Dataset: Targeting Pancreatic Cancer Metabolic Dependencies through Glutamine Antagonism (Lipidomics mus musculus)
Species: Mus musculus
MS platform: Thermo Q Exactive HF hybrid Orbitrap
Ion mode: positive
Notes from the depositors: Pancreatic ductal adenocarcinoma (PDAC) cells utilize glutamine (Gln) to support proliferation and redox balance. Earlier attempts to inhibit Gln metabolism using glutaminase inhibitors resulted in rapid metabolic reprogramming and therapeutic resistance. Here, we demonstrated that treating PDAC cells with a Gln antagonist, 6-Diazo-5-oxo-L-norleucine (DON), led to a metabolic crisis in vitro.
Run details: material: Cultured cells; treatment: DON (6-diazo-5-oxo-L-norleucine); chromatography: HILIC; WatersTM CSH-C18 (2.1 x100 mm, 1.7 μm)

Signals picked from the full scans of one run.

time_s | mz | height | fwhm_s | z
15 | 401.3411 | 2.0e4 | 9 | -
15 | 444.3077 | 1.7e4 | 14 | -
16 | 428.2490 | 2.2e4 | 31 | -
16 | 559.9486 | 1.6e4 | 53 | -
18 | 384.2225 | 5.1e4 | 60 | -
18 | 383.2636 | 2.0e4 | 17 | -
18 | 493.2657 | 1.9e4 | 20 | -
18 | 437.1936 | 1.9e4 | 20 | -
18 | 494.3511 | 1.4e4 | 8 | -
22 | 361.2344 | 2.7e4 | 24 | -
22 | 535.3305 | 1.3e4 | 16 | -
23 | 540.3166 | 2.0e4 | 22 | -
24 | 419.2752 | 2.8e4 | 25 | -
24 | 607.3243 | 1.6e4 | 28 | -
27 | 473.2646 | 2.2e4 | 63 | -
27 | 593.3084 | 1.6e4 | 36 | -
29 | 385.2259 | 1.2e4 | 30 | -
31 | 450.4020 | 2.2e4 | 26 | -
34 | 555.8892 | 2.5e4 | 8 | -
34 | 578.9055 | 1.6e4 | 8 | -
41 | 362.2251 | 4.9e4 | 26 | -
41 | 399.1778 | 3.2e4 | 5 | -
41 | 448.3267 | 1.6e4 | 9 | -
43 | 399.2503 | 4.9e4 | 5 | -
43 | 387.3212 | 2.8e4 | 4 | -
44 | 537.8786 | 9.7e4 | 7 | 1
44 | 533.8842 | 5.0e4 | 5 | -
44 | 555.8894 | 3.8e4 | 5 | -
44 | 597.9365 | 3.2e4 | 5 | -
44 | 578.9050 | 2.5e4 | 7 | -
45 | 450.0597 | 1.7e4 | 20 | -
47 | 411.0934 | 7.0e4 | 5 | 1
47 | 355.3315 | 6.3e4 | 16 | 1
48 | 365.1933 | 1.2e4 | 8 | -
49 | 413.3374 | 3.2e4 | 5 | -
49 | 485.1124 | 1.9e4 | 28 | -
49 | 372.1839 | 1.3e4 | 66 | -
56 | 461.2851 | 1.3e5 | 5 | -
56 | 441.1885 | 1.0e5 | 5 | -
56 | 490.3374 | 6.8e4 | 4 | -
